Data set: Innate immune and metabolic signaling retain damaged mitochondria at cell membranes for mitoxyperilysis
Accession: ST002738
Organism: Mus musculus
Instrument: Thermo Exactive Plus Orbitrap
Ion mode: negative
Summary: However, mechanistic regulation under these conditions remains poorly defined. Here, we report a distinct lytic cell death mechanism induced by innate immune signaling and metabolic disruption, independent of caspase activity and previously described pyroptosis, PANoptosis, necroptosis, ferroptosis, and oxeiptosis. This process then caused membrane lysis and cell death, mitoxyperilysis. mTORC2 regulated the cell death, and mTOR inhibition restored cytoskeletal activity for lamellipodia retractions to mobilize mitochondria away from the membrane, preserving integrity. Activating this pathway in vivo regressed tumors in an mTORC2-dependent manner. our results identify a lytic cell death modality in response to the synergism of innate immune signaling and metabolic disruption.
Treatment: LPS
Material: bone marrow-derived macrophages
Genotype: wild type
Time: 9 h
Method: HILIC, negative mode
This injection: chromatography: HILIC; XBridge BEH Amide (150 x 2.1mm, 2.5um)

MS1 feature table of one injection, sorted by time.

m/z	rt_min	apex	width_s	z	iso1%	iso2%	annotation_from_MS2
185.082	5.22	1.6e6	9	-	-	-
179.035	5.22	1.4e6	14	-	-	-
293.176	5.22	1.3e6	7	-	-	-
94.981	5.26	1.9e7	7	-	-	-
116.929	5.26	9.8e6	30	-	-	-
131.071	5.26	7.5e6	7	-	-	-
73.029	5.26	3.7e6	9	-	-	-
87.009	5.26	2.6e6	9	-	-	-
236.093	5.26	2.1e6	7	-	-	-
301.121	5.26	1.7e6	11	-	-	-
307.112	5.26	1.6e6	9	-	-	-
129.019	5.30	1.1e9	16	1	6	1
85.029	5.30	8.4e8	16	1	4	-
885.554	5.30	4.8e7	9	1	50	18
883.538	5.30	2.7e7	9	1	56	-
857.523	5.30	1.0e7	9	1	42	-
881.523	5.30	2.3e6	7	1	48	-
861.554	5.33	1.5e7	12	1	53	14	PI 36:2, C45H83O13P [M-H]-
131.035	5.33	1.0e7	16	1	5	-	C5H7O4-
859.539	5.33	4.1e6	9	1	52	-	PI 36:3, C45H81O13P [M-H]-
835.537	5.37	2.7e6	14	1	55	15	PI 34:1, C43H81O13P [M-H]-
833.521	5.37	2.1e6	14	1	64	-
281.028	5.57	6.6e6	22	-	-	-
213.997	5.69	1.3e6	22	1	5	-
80.917	5.98	1.4e7	17	-	-	-
78.919	5.98	1.4e7	17	-	-	-
182.825	7.36	1.4e6	14	-	-	-
80.917	7.40	1.3e8	17	-	-	-
78.919	7.40	1.2e8	17	-	-	-
277.017	7.44	2.0e6	14	1	11	4
122.976	7.56	1.2e6	131	-	-	-
166.018	7.73	1.9e6	31	1	4	3
129.055	7.85	7.8e7	10	1	7	-
161.024	7.89	3.3e6	12	1	6	-
353.049	8.09	4.4e7	26	1	20	4
115.040	8.25	1.5e7	29	1	3	-
117.056	8.48	1.3e6	21	-	-	-
129.019	8.56	7.8e8	45	1	6	1
85.029	8.56	6.2e8	48	1	4	-
281.028	8.56	1.4e7	45	1	9	1
188.975	8.56	1.1e6	79	-	-	-
332.059	8.80	3.7e6	17	1	11	37
92.928	8.84	5.3e6	17	-	-	-
94.925	8.84	3.5e6	17	-	-	-
131.035	8.96	5.9e6	48	1	4	-	C5H7O4-
228.944	8.96	1.2e6	95	-	-	-
333.111	9.00	1.1e6	22	1	16	31
734.537	9.08	1.2e6	12	1	46	28
186.978	9.12	3.4e6	81	-	-	-
197.808	9.12	2.0e6	14	-	-	-
195.811	9.12	1.6e6	14	-	-	-
92.928	9.20	8.4e6	14	-	-	-
94.925	9.20	5.6e6	14	-	-	-
192.067	9.20	3.5e6	14	1	8	-
192.049	9.24	9.0e6	14	1	9	3	C10H10NOS-
333.092	9.24	7.6e6	14	1	14	3	Penicillin G, C16H18N2O4S [M-H]-
289.101	9.24	1.3e6	14	1	15	4	C15H17N2O2S-
172.991	9.28	1.7e6	36	-	-	-	C6H5O4S-
147.030	9.28	1.5e6	84	1	5	-	C5H7O5-
116.929	9.32	3.7e6	144	-	-	-
94.981	9.44	1.5e6	38	-	-	-
861.555	9.48	1.9e6	24	1	48	25	PI 36:2, C45H83O13P [M-H]-
555.273	9.56	1.1e6	12	1	29	-	LPG 22:6, C28H45O9P [M-H]-
835.537	9.60	1.8e6	26	1	47	14	PI 34:1, C43H81O13P [M-H]-
92.928	9.64	6.2e6	80	-	-	-
94.925	9.64	4.2e6	80	-	-	-
178.051	9.64	3.9e6	19	1	7	-
279.081	9.68	1.2e7	12	1	12	3
509.288	9.68	1.1e7	12	1	24	3
303.138	9.68	2.6e6	10	1	12	-	C13H23N2O4S-
115.040	9.72	2.2e7	14	1	4	-
337.123	9.72	1.7e6	12	1	18	-	C16H21N2O4S-
117.056	9.76	5.3e6	12	1	4	-
332.059	9.88	1.7e6	24	1	11	28
128.018	9.96	3.5e6	26	-	-	-
126.002	9.96	2.1e6	26	-	-	-
172.007	9.96	1.2e6	29	1	5	-	C6H6NO3S-
134.895	10.00	5.7e6	77	-	-	-
190.054	10.00	5.0e6	14	1	5	4	N-acetyl-dl-methionine, C7H13NO3S [M-H]-
136.892	10.00	1.7e6	65	-	-	-
243.135	10.00	1.6e6	14	1	9	-
277.059	10.00	1.3e6	38	-	-	-
321.095	10.16	3.8e6	15	1	10	7
307.112	10.20	1.1e6	19	1	12	4
202.109	10.32	2.4e6	17	1	8	-	C9H16NO4-
737.539	10.36	1.0e7	17	1	44	29
761.585	10.36	2.2e6	15	1	43	11
103.040	10.40	1.4e6	19	1	3	-
236.093	10.40	1.2e6	12	1	10	-	N-lactoyl-phenylalanine, C12H15NO4 [M-H]-
168.067	10.56	1.3e7	49	1	9	-	pyridoxine, C8H11NO3 [M-H]-
263.044	10.56	3.8e6	32	1	8	29
204.043	10.56	1.2e6	46	1	8	27
150.056	10.61	3.7e6	49	1	6	-	C8H8NO2-
834.532	10.61	1.5e6	12	-	-	-	C46H78NO10P [M-H]-
810.532	10.65	1.2e6	17	1	46	-
192.067	10.69	4.4e6	17	1	8	-
885.554	10.73	1.1e7	12	1	52	24
883.538	10.73	4.6e6	10	1	51	-
464.315	10.73	2.3e6	12	1	22	3	C23H47NO6P-
786.533	10.77	2.7e6	24	1	46	-	C42H78NO10P [M-H]-
737.539	10.81	4.9e6	12	1	45	29
462.299	10.81	4.6e6	12	1	25	-	C23H45NO6P-
857.523	10.81	2.1e6	10	1	51	-
859.539	10.85	1.7e6	12	1	52	-
60.017	10.85	1.6e6	138	-	-	-
436.283	10.89	1.1e7	10	1	22	2	C21H43NO6P-
861.554	10.89	1.1e7	12	1	51	29	PI 36:2, C45H83O13P [M-H]-
788.548	10.89	6.3e6	34	1	44	11
760.517	10.89	5.5e6	24	1	43	9	C40H76NO10P [M-H]-
558.334	10.89	5.1e6	10	1	26	29
732.484	10.89	1.6e6	17	1	36	-	C38H72NO10P [M-H]-
556.318	10.93	2.4e6	10	1	28	32
833.521	10.93	2.1e6	10	-	-	-
835.537	10.97	5.4e6	15	1	48	11	PI 34:1, C43H81O13P [M-H]-
449.174	10.97	1.6e6	7	-	-	-
178.051	11.01	6.0e6	27	1	8	-
530.301	11.05	1.0e7	12	1	26	30
480.309	11.05	7.6e6	12	1	24	3
554.347	11.05	1.4e6	12	1	25	-
478.294	11.09	3.4e6	12	1	22	-	LPE 18:1, C23H46NO7P [M-H]-
243.135	11.09	2.0e6	12	1	8	-
181.051	11.09	1.9e6	27	1	7	-
464.315	11.18	1.6e6	10	1	22	-	C23H47NO6P-
188.093	11.18	1.5e6	10	1	6	-
452.278	11.22	4.1e6	10	1	23	-	LPE 16:0, C21H44NO7P [M-H]-
462.299	11.22	3.2e6	10	1	23	-
558.334	11.26	1.9e6	10	1	26	27
436.284	11.30	5.3e6	10	1	21	-	C21H43NO6P-
621.307	11.30	1.8e6	12	1	30	-	LPI 20:3, C29H51O12P [M-H]-
522.283	11.34	1.1e6	25	1	25	14	C24H45NO9P-
190.054	11.38	5.9e6	15	1	6	4	N-acetyl-dl-methionine, C7H13NO3S [M-H]-
530.301	11.38	4.7e6	10	1	26	31	C24H50ClNO7P-
619.291	11.38	3.4e6	12	1	29	-	LPI 20:4, C29H49O12P [M-H]-
597.305	11.42	5.5e6	10	1	29	4	LPI 18:1, C27H51O12P [M-H]-
480.309	11.46	3.4e6	10	1	24	3
524.299	11.50	4.1e6	17	1	25	4	LPS 18:0, C24H48NO9P [M-H]-
452.278	11.59	1.4e6	10	1	20	-	LPE 16:0, C21H44NO7P [M-H]-
599.320	11.71	1.6e7	14	1	32	5	LPI 18:0, C27H53O12P [M-H]-
597.305	11.75	6.5e6	14	1	28	-
454.111	11.83	4.9e6	12	1	17	9
571.289	11.90	1.9e6	14	1	30	5	LPI 16:0, C25H49O12P [M-H]-
135.031	11.94	7.4e7	23	1	5	-	C5H3N4O-
171.008	11.94	4.8e6	21	1	4	27	C5H4ClN4O-
117.019	12.02	4.4e7	47	1	4	-	C4H5O4-
73.029	12.02	6.4e6	50	1	2	-
99.009	12.02	1.2e6	47	1	3	-
279.039	12.06	2.2e8	23	1	10	32
243.062	12.06	4.7e7	23	1	9	1
111.020	12.06	3.3e6	23	-	-	-
172.062	12.06	1.3e6	16	1	4	-
280.036	12.06	1.3e6	16	-	-	-
277.156	12.17	3.3e6	14	1	17	-
60.017	12.22	1.1e6	86	-	-	-
302.066	12.25	4.5e8	19	1	11	33
134.047	12.25	2.2e7	21	1	5	-
221.012	12.25	1.0e7	19	1	5	3
326.111	12.25	9.9e6	21	1	11	-
266.089	12.25	6.9e6	21	1	9	-
303.064	12.25	5.7e6	19	-	-	-
364.107	12.25	1.9e6	19	1	14	-
305.060	12.25	1.8e6	19	-	-	-
298.990	12.25	1.7e6	23	-	-	-
261.091	12.25	1.3e6	14	1	7	-	C10H17N2O4S-
281.054	12.25	1.1e6	21	-	-	-
187.042	12.29	5.4e6	36	1	5	1
293.033	12.29	2.3e6	16	1	7	-
90.028	12.33	4.3e6	69	-	-	-
186.046	12.33	1.1e6	38	-	-	-
162.042	12.37	2.1e6	24	-	-	-
89.024	12.49	1.2e8	72	1	0	1
524.299	12.53	3.8e6	12	1	25	4	LPS 18:0, C24H48NO9P [M-H]-
151.026	12.65	2.9e7	22	1	5	-
619.291	12.65	2.1e6	10	1	31	-	LPI 20:4, C29H49O12P [M-H]-
218.103	12.69	5.4e7	22	1	9	1	pantothenic acid, C9H17NO5 [M-H]-
157.037	12.69	1.8e7	24	1	4	1
254.080	12.69	2.5e6	17	1	8	30	C9H17NO5 [M+Cl]-
599.321	12.81	1.2e7	10	1	32	5	LPI 18:0, C27H53O12P [M-H]-
196.073	12.85	2.2e6	22	1	5	-
597.305	12.89	6.4e6	10	1	31	-	LPI 18:1, C27H51O12P [M-H]-
277.156	13.05	3.2e6	19	1	13	1	C15H21N2O3-
571.290	13.05	1.8e6	10	1	24	5	LPI 16:0, C25H49O12P [M-H]-
293.066	13.05	1.2e6	24	-	-	-
243.171	13.26	7.7e6	26	1	12	-
135.031	13.26	4.5e6	19	1	5	-
195.811	13.45	1.6e6	9	-	-	-
162.842	13.53	4.8e6	28	-	-	-
135.031	13.61	4.4e6	14	1	6	-
267.073	13.65	3.1e8	33	1	11	1
303.050	13.65	6.5e7	33	1	10	33
268.071	13.65	2.7e6	33	-	-	-
166.836	13.65	1.2e6	31	-	-	-
694.880	13.69	1.2e6	12	2	88	-
174.046	13.77	9.0e6	10	1	4	69
166.834	13.77	1.8e6	24	-	-	-
327.135	13.81	8.1e6	12	1	19	2
134.865	13.85	5.9e6	31	-	-	-
136.863	13.85	1.7e6	29	-	-	-
263.140	13.97	2.2e6	12	1	12	-	Valylphenylalanine, C14H20N2O3 [M-H]-
293.151	14.05	1.9e6	12	1	13	-
132.886	14.09	1.6e6	33	1	8	9
